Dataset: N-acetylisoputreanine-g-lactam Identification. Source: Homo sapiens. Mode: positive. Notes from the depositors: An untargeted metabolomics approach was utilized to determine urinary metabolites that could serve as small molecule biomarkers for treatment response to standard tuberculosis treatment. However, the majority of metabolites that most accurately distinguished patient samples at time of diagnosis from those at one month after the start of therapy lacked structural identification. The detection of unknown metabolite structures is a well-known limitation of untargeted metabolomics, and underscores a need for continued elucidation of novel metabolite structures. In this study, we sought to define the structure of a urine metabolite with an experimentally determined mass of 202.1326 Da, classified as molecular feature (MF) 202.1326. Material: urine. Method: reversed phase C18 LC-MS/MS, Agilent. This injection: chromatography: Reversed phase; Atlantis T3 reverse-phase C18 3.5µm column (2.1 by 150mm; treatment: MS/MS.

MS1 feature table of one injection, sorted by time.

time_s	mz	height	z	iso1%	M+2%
1379	110.033	2.6e3	-	-	-
1379	116.974	1.5e3	-	-	-
1379	162.971	1.3e3	-	-	-
1380	61.229	2.3e3	-	-	-
1380	153.078	1.6e3	-	-	-
1381	110.037	2.5e3	-	-	-
1381	133.105	2.2e3	-	-	-
1381	145.046	2.8e3	-	-	-
1381	131.108	2.5e3	-	-	-
1381	123.061	2.3e3	-	-	-
1382	163.044	3.0e3	-	-	-
1382	207.113	2.3e3	-	-	-
1383	113.054	1.8e3	-	-	-
1383	202.049	1.7e3	-	-	-
1383	144.102	2.9e3	-	-	-
1384	105.038	2.7e3	-	-	-
1384	160.143	1.6e3	-	-	-
1384	98.061	1.3e3	-	-	-
1385	171.104	2.7e3	-	-	-
1385	105.042	2.0e3	-	-	-
1385	239.148	1.3e3	-	-	-
1385	195.003	2.2e3	-	-	-
1385	195.126	2.0e3	-	-	-
1386	160.097	1.9e3	-	-	-
1386	112.113	1.9e3	-	-	-
1386	87.090	1.7e3	-	-	-
1386	162.967	1.3e3	-	-	-
1387	183.061	3.0e3	-	-	-
1387	168.067	2.2e3	-	-	-
1388	84.028	2.4e3	-	-	-
1388	138.062	1.5e3	-	-	-
1389	145.053	2.4e3	-	-	-
1389	223.149	1.8e3	-	-	-
1389	129.056	1.7e3	-	-	-
1389	146.081	2.6e3	-	-	-
1390	223.154	1.9e3	-	-	-
1390	140.060	1.6e3	-	-	-
1390	117.072	2.9e3	-	-	-
1390	201.162	2.4e3	-	-	-
1390	207.115	2.4e3	-	-	-
1390	130.091	2.3e3	-	-	-
1390	101.002	1.6e3	-	-	-
1390	98.997	1.6e3	-	-	-
1392	100.479	1.7e3	-	-	-
1392	137.074	1.4e3	-	-	-
1392	299.024	1.8e3	-	-	-
1392	255.034	1.7e3	-	-	-
1393	129.016	1.6e3	-	-	-
1394	183.148	1.9e3	-	-	-
1394	123.061	2.6e3	-	-	-
1394	202.051	2.0e3	-	-	-
1394	171.106	1.4e3	-	-	-
1395	113.053	1.9e3	-	-	-
1395	247.148	1.6e3	-	-	-
1395	150.938	1.4e3	-	-	-
1396	160.097	1.6e3	-	-	-
1396	140.060	1.7e3	-	-	-
1396	87.093	1.7e3	-	-	-
1397	388.980	1.6e3	1	24	-
1397	379.026	1.3e3	-	-	-
1397	96.047	1.3e3	-	-	-
1398	99.091	2.1e3	-	-	-
1398	158.973	2.0e3	-	-	-
1398	181.073	2.0e3	-	-	-
1398	87.090	1.7e3	-	-	-
1399	61.225	2.0e3	-	-	-
1400	219.999	1.8e3	-	-	-
1400	98.064	1.5e3	-	-	-
1401	189.054	3.0e3	-	-	-
1402	146.981	1.4e3	-	-	-
1402	379.030	1.3e3	-	-	-
1402	146.083	2.5e3	-	-	-
1402	201.159	2.3e3	-	-	-
1402	183.146	1.8e3	-	-	-
1402	222.000	1.3e3	-	-	-
1404	145.053	2.9e3	-	-	-
1404	171.103	2.2e3	-	-	-
1405	84.027	2.1e3	-	-	-
1405	80.014	1.6e3	-	-	-
1405	216.000	1.3e3	-	-	-
1405	222.003	1.3e3	-	-	-
1406	98.061	1.3e3	-	-	-
1407	61.225	2.2e3	-	-	-
1407	239.150	1.6e3	-	-	-
1408	158.973	1.8e3	-	-	-
1408	100.416	2.1e3	-	-	-
1408	326.253	2.0e3	-	-	-
1408	129.054	1.8e3	-	-	-
1408	126.088	1.8e3	-	-	-
1409	84.031	2.2e3	-	-	-
1409	195.124	2.2e3	-	-	-
1409	100.398	2.2e3	-	-	-
1409	222.998	1.8e3	-	-	-
1409	186.133	1.5e3	-	-	-
1410	181.070	2.4e3	-	-	-
1410	176.995	2.3e3	-	-	-
1410	379.028	1.5e3	-	-	-
1410	189.051	2.4e3	-	-	-
1410	168.069	1.9e3	-	-	-
1411	113.052	2.0e3	-	-	-
1412	217.192	1.4e3	-	-	-
1412	152.101	2.8e3	-	-	-
1412	87.093	1.4e3	-	-	-
1413	145.046	2.8e3	-	-	-
1413	117.959	2.6e3	-	-	-
1413	169.989	1.3e3	-	-	-
1414	117.071	2.9e3	-	-	-
1414	137.073	1.3e3	-	-	-
1414	207.113	2.4e3	-	-	-
1414	160.141	1.7e3	-	-	-
1415	105.039	2.6e3	-	-	-
1415	131.984	2.1e3	-	-	-
1415	388.983	2.0e3	-	-	-
1415	255.035	1.6e3	-	-	-
1415	371.234	1.6e3	-	-	-
1415	146.980	1.3e3	-	-	-
1416	86.993	1.3e3	-	-	-
1416	89.062	2.1e3	-	-	-
1416	379.028	1.6e3	-	-	-
1417	87.087	1.4e3	-	-	-
1418	129.057	2.0e3	-	-	-
1418	202.053	1.7e3	-	-	-
1418	140.054	1.6e3	-	-	-
1420	129.101	1.9e3	-	-	-
1420	87.095	1.5e3	-	-	-
1420	215.995	1.4e3	-	-	-
1421	144.101	3.0e3	-	-	-
1421	140.061	1.4e3	-	-	-
1421	111.061	1.4e3	-	-	-
1422	201.158	2.5e3	-	-	-
1422	100.418	2.1e3	-	-	-
1422	160.144	1.7e3	-	-	-
1422	130.086	2.4e3	-	-	-
1422	183.148	1.9e3	-	-	-
1422	137.073	1.3e3	-	-	-
1423	118.016	2.4e3	-	-	-
1424	202.051	1.7e3	-	-	-
1424	100.934	2.2e3	-	-	-
1424	160.097	1.8e3	-	-	-
1424	201.017	1.5e3	-	-	-
1425	255.031	1.9e3	-	-	-
1425	98.996	1.8e3	-	-	-
1426	195.121	2.3e3	-	-	-
1426	195.000	2.2e3	-	-	-
1426	133.104	2.1e3	-	-	-
1426	105.040	2.5e3	-	-	-
1427	146.082	2.4e3	-	-	-
1428	162.969	1.4e3	-	-	-
1428	219.999	1.5e3	-	-	-
1428	219.208	1.5e3	-	-	-
1429	118.018	2.3e3	-	-	-
1429	150.938	1.3e3	-	-	-
1430	207.112	2.3e3	-	-	-
1431	123.061	2.3e3	-	-	-
1431	140.059	1.6e3	-	-	-
1431	116.973	1.3e3	-	-	-
1432	163.044	2.9e3	-	-	-
1432	123.064	2.0e3	-	-	-
1432	195.125	1.9e3	-	-	-
1432	87.092	1.4e3	-	-	-
1433	176.996	2.1e3	-	-	-
1433	201.016	1.4e3	-	-	-
1434	189.053	2.7e3	-	-	-
1434	181.071	2.3e3	-	-	-
1434	158.974	2.1e3	-	-	-
1434	129.057	1.5e3	-	-	-
1434	61.296	1.5e3	-	-	-
1435	113.052	2.1e3	-	-	-
1435	183.145	1.9e3	-	-	-
1435	239.148	1.5e3	-	-	-
1436	255.035	1.9e3	-	-	-
1437	173.079	1.7e3	-	-	-
1438	119.087	1.5e3	-	-	-
1438	219.210	1.3e3	-	-	-
1438	152.102	2.9e3	-	-	-
1438	239.152	1.5e3	-	-	-
1438	211.113	1.3e3	-	-	-
1439	105.038	2.8e3	-	-	-
1439	202.049	1.8e3	-	-	-
1440	113.056	2.2e3	-	-	-
1440	129.104	2.1e3	-	-	-
1440	153.073	2.0e3	-	-	-
1440	61.283	1.5e3	-	-	-
1440	201.159	2.7e3	-	-	-
1440	195.119	2.2e3	-	-	-
1440	87.092	1.6e3	-	-	-
1441	100.377	2.6e3	-	-	-
1441	100.403	2.5e3	-	-	-
1441	145.085	1.9e3	-	-	-
1441	160.142	1.7e3	-	-	-
1441	215.994	1.3e3	-	-	-
1442	127.041	1.6e3	-	-	-
1442	168.067	2.2e3	-	-	-
1443	129.017	1.4e3	-	-	-
1444	189.055	2.4e3	-	-	-
1444	91.047	1.4e3	-	-	-
1444	183.144	1.8e3	-	-	-
1445	207.112	2.4e3	-	-	-
1445	123.016	2.4e3	-	-	-
1445	130.087	2.2e3	-	-	-
